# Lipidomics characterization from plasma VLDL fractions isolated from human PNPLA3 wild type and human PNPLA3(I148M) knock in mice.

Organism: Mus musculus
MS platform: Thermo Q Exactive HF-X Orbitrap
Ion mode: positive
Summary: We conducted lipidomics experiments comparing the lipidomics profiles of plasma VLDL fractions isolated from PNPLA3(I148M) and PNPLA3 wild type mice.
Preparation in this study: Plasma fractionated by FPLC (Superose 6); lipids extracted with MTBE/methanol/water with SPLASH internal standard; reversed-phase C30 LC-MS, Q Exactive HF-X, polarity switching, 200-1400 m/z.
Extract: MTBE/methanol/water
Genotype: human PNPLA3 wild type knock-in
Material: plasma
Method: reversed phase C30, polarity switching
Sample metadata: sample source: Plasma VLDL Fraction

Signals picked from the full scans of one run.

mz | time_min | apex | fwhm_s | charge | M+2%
232.1547 | 25.34 | 2.6e5 | 38 | - | -
257.1142 | 25.34 | 2.5e5 | 13 | - | -
212.1757 | 25.34 | 2.5e5 | 21 | - | -
322.1621 | 25.34 | 2.5e5 | 7 | - | -
296.2076 | 25.34 | 2.3e5 | 14 | - | -
242.1247 | 25.34 | 2.3e5 | 8 | - | -
295.1766 | 25.34 | 2.3e5 | 11 | - | -
232.1401 | 25.34 | 2.2e5 | 4 | - | -
257.0704 | 25.34 | 2.2e5 | 16 | - | -
395.2398 | 25.34 | 1.9e5 | 10 | - | -
287.1822 | 25.36 | 5.3e5 | 7 | - | -
317.1568 | 25.36 | 5.2e5 | 17 | - | -
260.1352 | 25.36 | 4.9e5 | 11 | - | -
365.1924 | 25.36 | 4.9e5 | 7 | - | -
295.2490 | 25.36 | 4.9e5 | 9 | - | -
430.9137 | 25.36 | 4.6e5 | 5 | - | -
279.1563 | 25.36 | 4.5e5 | 11 | - | -
233.0784 | 25.36 | 4.2e5 | 108 | - | -
274.1507 | 25.36 | 3.9e5 | 7 | - | -
372.1991 | 25.36 | 3.8e5 | 5 | - | -
219.1605 | 25.36 | 3.7e5 | 12 | - | -
212.1145 | 25.36 | 3.4e5 | 5 | - | -
262.1294 | 25.36 | 3.4e5 | 6 | - | -
293.1970 | 25.36 | 3.3e5 | 17 | - | -
278.1973 | 25.36 | 3.3e5 | 7 | - | -
267.1440 | 25.36 | 3.3e5 | 10 | - | -
255.1450 | 25.36 | 3.2e5 | 12 | - | -
352.2088 | 25.36 | 2.9e5 | 11 | - | -
342.1880 | 25.36 | 2.9e5 | 9 | - | -
294.1549 | 25.36 | 2.9e5 | 105 | - | -
238.1297 | 25.36 | 2.8e5 | 8 | - | -
285.1921 | 25.36 | 2.6e5 | 20 | - | -
343.2087 | 25.36 | 2.6e5 | 4 | - | -
303.2542 | 25.36 | 2.5e5 | 12 | - | -
379.2082 | 25.36 | 2.4e5 | 7 | - | -
363.2500 | 25.36 | 2.4e5 | 14 | - | -
498.9010 | 25.36 | 2.3e5 | 4 | - | -
347.1937 | 25.36 | 2.2e5 | 13 | - | -
278.1604 | 25.36 | 2.2e5 | 9 | - | -
245.1608 | 25.36 | 2.2e5 | 19 | - | -
296.1713 | 25.36 | 2.1e5 | 9 | - | -
310.1869 | 25.36 | 2.1e5 | 8 | - | -
285.1551 | 25.36 | 2.0e5 | 15 | - | -
401.3022 | 25.36 | 1.8e5 | 18 | - | -
429.2206 | 25.37 | 5.1e5 | 6 | - | -
395.2149 | 25.37 | 5.0e5 | 6 | - | -
247.1551 | 25.37 | 4.9e5 | 6 | - | -
351.2138 | 25.37 | 4.9e5 | 9 | - | -
303.1563 | 25.37 | 4.8e5 | 6 | - | -
248.1507 | 25.37 | 4.6e5 | 7 | - | -
453.2197 | 25.37 | 4.5e5 | 5 | - | -
220.9346 | 25.37 | 4.5e5 | 7 | - | -
291.1926 | 25.37 | 4.5e5 | 12 | - | -
382.1828 | 25.37 | 4.4e5 | 6 | - | -
254.1242 | 25.37 | 4.4e5 | 13 | - | -
381.2241 | 25.37 | 4.3e5 | 7 | - | -
213.2073 | 25.37 | 4.2e5 | 7 | - | -
210.1349 | 25.37 | 4.2e5 | 8 | - | -
401.2260 | 25.37 | 4.2e5 | 6 | - | -
345.2396 | 25.37 | 4.1e5 | 8 | - | -
291.1558 | 25.37 | 3.9e5 | 12 | - | -
277.1658 | 25.37 | 3.9e5 | 8 | - | -
210.1055 | 25.37 | 3.9e5 | 10 | - | -
357.1882 | 25.37 | 3.8e5 | 6 | - | -
467.2357 | 25.37 | 3.8e5 | 6 | - | -
266.1236 | 25.37 | 3.8e5 | 9 | - | -
381.2357 | 25.37 | 3.8e5 | 5 | - | -
267.1565 | 25.37 | 3.7e5 | 17 | - | -
236.1505 | 25.37 | 3.7e5 | 11 | - | -
451.2033 | 25.37 | 3.6e5 | 4 | - | -
329.1568 | 25.37 | 3.6e5 | 8 | - | -
261.1708 | 25.37 | 3.5e5 | 6 | - | -
305.1968 | 25.37 | 3.5e5 | 5 | - | -
305.2083 | 25.37 | 3.4e5 | 16 | - | -
283.1510 | 25.37 | 3.3e5 | 9 | - | -
266.1974 | 25.37 | 3.3e5 | 19 | - | -
307.1761 | 25.37 | 3.2e5 | 5 | - | -
349.2094 | 25.37 | 3.2e5 | 7 | - | -
350.1931 | 25.37 | 3.2e5 | 9 | - | -
335.1819 | 25.37 | 3.1e5 | 10 | - | -
277.2021 | 25.37 | 3.1e5 | 22 | - | -
333.2030 | 25.37 | 3.0e5 | 11 | - | -
264.1816 | 25.37 | 3.0e5 | 11 | - | -
282.1922 | 25.37 | 3.0e5 | 16 | - | -
242.1612 | 25.37 | 2.9e5 | 41 | - | -
338.1932 | 25.37 | 2.8e5 | 6 | - | -
289.1158 | 25.37 | 2.8e5 | 20 | - | -
363.2134 | 25.37 | 2.8e5 | 9 | - | -
291.1811 | 25.37 | 2.8e5 | 7 | - | -
266.1609 | 25.37 | 2.8e5 | 12 | - | -
295.9565 | 25.37 | 2.7e5 | 6 | - | -
263.1614 | 25.37 | 2.7e5 | 12 | - | -
397.2307 | 25.37 | 2.7e5 | 6 | - | -
387.3229 | 25.37 | 2.6e5 | 8 | - | -
309.2395 | 25.37 | 2.5e5 | 15 | - | -
265.1407 | 25.37 | 2.4e5 | 9 | - | -
301.1871 | 25.37 | 2.4e5 | 7 | - | -
327.2138 | 25.37 | 2.4e5 | 20 | - | -
280.1390 | 25.37 | 2.4e5 | 5 | - | -
321.1922 | 25.37 | 2.4e5 | 5 | - | -
278.2339 | 25.37 | 2.4e5 | 11 | - | -
369.2244 | 25.37 | 2.3e5 | 10 | - | -
379.2450 | 25.37 | 2.2e5 | 10 | - | -
308.2076 | 25.37 | 2.1e5 | 10 | - | -
421.2305 | 25.37 | 2.0e5 | 7 | - | -
286.1507 | 25.37 | 2.0e5 | 4 | - | -
370.1833 | 25.37 | 1.9e5 | 4 | - | -
465.2186 | 25.37 | 1.8e5 | 4 | - | -
235.1917 | 25.39 | 5.2e5 | 19 | - | -
443.2367 | 25.39 | 5.0e5 | 6 | - | -
279.1925 | 25.39 | 4.7e5 | 18 | - | -
441.2203 | 25.39 | 4.5e5 | 6 | - | -
295.1510 | 25.39 | 4.5e5 | 10 | - | -
354.1879 | 25.39 | 4.4e5 | 6 | - | -
411.2100 | 25.39 | 4.2e5 | 6 | - | -
307.1497 | 25.39 | 4.2e5 | 8 | - | -
367.2451 | 25.39 | 4.2e5 | 12 | - | -
272.9443 | 25.39 | 4.2e5 | 6 | - | -
409.2305 | 25.39 | 4.1e5 | 6 | - | -
351.2500 | 25.39 | 4.1e5 | 14 | - | -
233.1396 | 25.39 | 4.0e5 | 12 | - | -
219.1240 | 25.39 | 3.9e5 | 9 | - | -
399.2099 | 25.39 | 3.7e5 | 6 | - | -
249.2073 | 25.39 | 3.6e5 | 9 | - | -
250.1295 | 25.39 | 3.6e5 | 8 | - | -
333.1658 | 25.39 | 3.4e5 | 11 | - | -
347.2186 | 25.39 | 3.3e5 | 11 | - | -
393.1990 | 25.39 | 3.2e5 | 8 | - | -
321.2395 | 25.39 | 3.2e5 | 13 | - | -
469.2516 | 25.39 | 3.2e5 | 4 | - | -
423.2091 | 25.39 | 3.2e5 | 5 | - | -
348.1776 | 25.39 | 3.1e5 | 4 | - | -
366.1882 | 25.39 | 3.1e5 | 4 | - | -
377.2292 | 25.39 | 3.0e5 | 6 | - | -
220.1192 | 25.39 | 3.0e5 | 7 | - | -
365.2291 | 25.39 | 3.0e5 | 12 | - | -
224.9093 | 25.39 | 3.0e5 | 12 | - | -
217.1198 | 25.39 | 2.9e5 | 25 | - | -
377.2042 | 25.39 | 2.9e5 | 6 | - | -
392.9937 | 25.39 | 2.9e5 | 7 | - | -
205.1084 | 25.39 | 2.8e5 | 11 | - | -
393.2359 | 25.39 | 2.8e5 | 5 | - | -
322.1983 | 25.39 | 2.8e5 | 11 | - | -
247.1917 | 25.39 | 2.7e5 | 9 | - | -
205.0748 | 25.39 | 2.6e5 | 10 | - | -
277.1768 | 25.39 | 2.6e5 | 13 | - | -
257.1971 | 25.39 | 2.5e5 | 12 | - | -
250.1662 | 25.39 | 2.5e5 | 13 | - | -
232.1204 | 25.39 | 2.4e5 | 10 | - | -
324.1775 | 25.39 | 2.4e5 | 12 | - | -
204.9571 | 25.39 | 2.3e5 | 3 | - | -
317.2083 | 25.39 | 2.3e5 | 12 | - | -
365.1549 | 25.39 | 2.1e5 | 11 | - | -
292.2129 | 25.39 | 2.1e5 | 12 | - | -
302.2339 | 25.39 | 2.0e5 | 5 | - | -
355.2450 | 25.39 | 1.9e5 | 17 | - | -
381.2606 | 25.39 | 1.9e5 | 13 | - | -
222.1351 | 25.40 | 4.7e5 | 15 | - | -
347.2552 | 25.40 | 4.4e5 | 13 | - | -
356.2036 | 25.40 | 4.2e5 | 7 | - | -
233.1760 | 25.40 | 4.0e5 | 13 | - | -
230.1863 | 25.40 | 3.8e5 | 12 | - | -
280.1764 | 25.40 | 3.7e5 | 11 | - | -
339.2617 | 25.40 | 3.6e5 | 8 | - | -
412.3182 | 25.40 | 3.6e5 | 11 | - | -
308.1825 | 25.40 | 3.3e5 | 6 | - | -
439.2406 | 25.40 | 3.3e5 | 5 | - | -
331.2239 | 25.40 | 3.3e5 | 14 | - | -
396.1988 | 25.40 | 3.2e5 | 3 | - | -
305.1717 | 25.40 | 3.2e5 | 16 | - | -
319.1876 | 25.40 | 3.2e5 | 7 | - | -
307.2239 | 25.40 | 3.1e5 | 14 | - | -
317.1935 | 25.40 | 3.1e5 | 7 | - | -
217.1659 | 25.40 | 2.9e5 | 20 | - | -
251.1615 | 25.40 | 2.6e5 | 17 | - | -
265.1323 | 25.40 | 2.6e5 | 6 | - | -
459.2309 | 25.40 | 2.6e5 | 3 | - | -
359.1672 | 25.40 | 2.4e5 | 7 | - | -
349.1979 | 25.40 | 2.4e5 | 14 | - | -
340.2087 | 25.40 | 2.4e5 | 10 | - | -
305.2446 | 25.40 | 2.4e5 | 14 | - | -
341.2296 | 25.40 | 2.2e5 | 20 | - | -
273.0856 | 25.40 | 2.2e5 | 12 | - | -
334.1984 | 25.40 | 2.0e5 | 9 | - | -
403.3179 | 25.41 | 3.8e5 | 12 | - | -
242.1724 | 25.41 | 3.7e5 | 9 | - | -
280.0967 | 25.41 | 3.6e5 | 62 | - | -
291.2178 | 25.41 | 2.9e5 | 17 | - | -
281.2081 | 25.41 | 2.5e5 | 14 | - | -
242.1976 | 25.43 | 4.4e5 | 12 | - | -
234.1347 | 25.43 | 3.4e5 | 18 | - | -
269.0645 | 25.43 | 1.8e5 | 10 | - | -
347.2301 | 25.45 | 5.3e5 | 9 | - | -
216.1456 | 25.45 | 2.5e5 | 34 | - | -
299.2078 | 25.45 | 2.1e5 | 15 | - | -
251.1980 | 25.45 | 1.7e5 | 11 | - | -
365.2659 | 25.45 | 1.7e5 | 7 | - | -
222.1715 | 25.45 | 1.4e5 | 14 | - | -
289.2020 | 25.45 | 1.4e5 | 13 | - | -
262.0501 | 25.45 | 1.3e5 | 4 | - | -
281.2334 | 25.46 | 5.3e5 | 17 | - | -
211.0926 | 25.46 | 5.1e5 | 17 | - | -
398.3026 | 25.46 | 4.4e5 | 12 | - | -
301.2232 | 25.46 | 3.6e5 | 13 | - | -
240.1821 | 25.46 | 3.0e5 | 27 | - | -
251.1252 | 25.46 | 1.5e5 | 17 | - | -
213.0983 | 25.46 | 1.4e5 | 14 | - | -
273.1920 | 25.48 | 3.0e5 | 21 | - | -
202.1915 | 25.48 | 2.5e5 | 11 | - | -
333.2144 | 25.48 | 2.3e5 | 8 | - | -
204.0881 | 25.48 | 1.9e5 | 13 | - | -
319.2602 | 25.48 | 1.4e5 | 13 | - | -
247.1765 | 25.48 | 1.4e5 | 17 | - | -
287.2076 | 25.48 | 1.3e5 | 14 | - | -
229.1659 | 25.49 | 5.0e5 | 30 | - | -
311.2187 | 25.49 | 4.4e5 | 18 | - | -
201.1711 | 25.49 | 2.4e5 | 16 | - | -
214.1663 | 25.49 | 2.0e5 | 18 | - | -
311.2553 | 25.49 | 1.6e5 | 5 | - | -
262.1659 | 25.49 | 1.4e5 | 7 | - | -
243.0913 | 25.49 | 1.1e5 | 17 | - | -
314.1525 | 25.50 | 4.2e5 | 12 | - | -
360.1580 | 25.50 | 2.3e5 | 12 | - | -
231.1814 | 25.50 | 1.8e5 | 9 | - | -
241.1773 | 25.50 | 1.4e5 | 15 | - | -
280.1516 | 25.50 | 1.3e5 | 6 | - | -
275.1613 | 25.52 | 3.4e5 | 26 | - | -
349.2707 | 25.52 | 2.5e5 | 17 | - | -
316.1507 | 25.52 | 2.5e5 | 14 | - | -
239.1613 | 25.52 | 1.4e5 | 16 | - | -
217.1405 | 25.52 | 1.3e5 | 9 | - | -
201.1599 | 25.52 | 1.3e5 | 14 | - | -
371.2153 | 25.52 | 1.2e5 | 17 | - | -
292.1514 | 25.53 | 3.9e5 | 12 | - | -
259.1875 | 25.53 | 3.2e5 | 13 | - | -
230.1612 | 25.53 | 2.4e5 | 18 | - | -
285.2032 | 25.53 | 2.0e5 | 23 | - | -
349.1729 | 25.53 | 1.5e5 | 13 | - | -
305.2336 | 25.53 | 1.3e5 | 15 | - | -
252.2264 | 25.55 | 1.2e5 | 17 | - | -
275.1864 | 25.55 | 1.2e5 | 12 | - | -
225.1580 | 25.56 | 3.8e5 | 13 | - | -
222.1794 | 25.56 | 1.6e5 | 13 | - | -
225.1110 | 25.56 | 1.4e5 | 10 | - | -
225.1878 | 25.56 | 1.4e5 | 13 | - | -
242.2056 | 25.58 | 3.8e5 | 15 | - | -
288.1779 | 25.59 | 3.7e5 | 18 | - | -
314.1931 | 25.59 | 2.0e5 | 16 | - | -
272.1835 | 25.59 | 1.2e5 | 17 | - | -
383.2514 | 25.59 | 1.2e5 | 12 | - | -
359.2154 | 25.64 | 1.5e5 | 13 | - | -
301.1980 | 25.64 | 1.5e5 | 24 | - | -
260.1834 | 25.64 | 1.4e5 | 19 | - | -
244.0856 | 25.64 | 1.2e5 | 23 | - | -
302.1934 | 25.65 | 2.3e5 | 21 | - | -
274.1657 | 25.65 | 1.1e5 | 21 | - | -
294.1670 | 25.67 | 2.3e5 | 20 | - | -
220.9346 | 25.68 | 1.1e5 | 56 | - | -
225.1606 | 25.70 | 4.0e5 | 12 | - | -
261.1670 | 25.70 | 1.3e5 | 10 | - | -
228.1899 | 25.70 | 1.2e5 | 18 | - | -
225.0550 | 25.74 | 1.2e5 | 31 | - | -
228.0735 | 25.76 | 1.9e5 | 29 | - | -
209.0427 | 25.76 | 1.4e5 | 34 | - | -
248.1616 | 25.76 | 1.3e5 | 19 | - | -
316.0016 | 25.79 | 2.2e5 | 26 | - | -
296.9706 | 25.80 | 2.4e5 | 25 | - | -
351.1283 | 25.80 | 1.8e5 | 25 | - | -
248.1057 | 25.80 | 1.5e5 | 20 | - | -
399.2444 | 25.80 | 1.4e5 | 15 | - | -
294.1109 | 25.80 | 1.4e5 | 19 | - | -
245.0543 | 25.82 | 3.4e5 | 29 | - | -
247.0497 | 25.82 | 1.2e5 | 35 | - | -
227.0904 | 25.83 | 3.3e5 | 23 | - | -
218.0714 | 25.83 | 2.0e5 | 20 | - | -
245.0812 | 25.83 | 1.2e5 | 28 | - | -
226.0498 | 25.85 | 1.4e5 | 43 | - | -
323.9314 | 25.91 | 1.4e5 | 33 | - | -
223.0700 | 25.98 | 4.9e5 | 40 | - | -
225.0654 | 26.00 | 1.9e5 | 40 | - | -
379.0137 | 26.06 | 1.8e5 | 5 | - | -
242.0348 | 26.07 | 5.1e5 | 6 | - | -
261.0658 | 26.07 | 3.0e5 | 6 | - | -
224.0118 | 26.07 | 1.8e5 | 6 | - | -
201.0084 | 26.07 | 1.7e5 | 5 | - | -
256.0867 | 26.07 | 1.7e5 | 6 | - | -
223.9885 | 26.07 | 1.3e5 | 72 | - | -
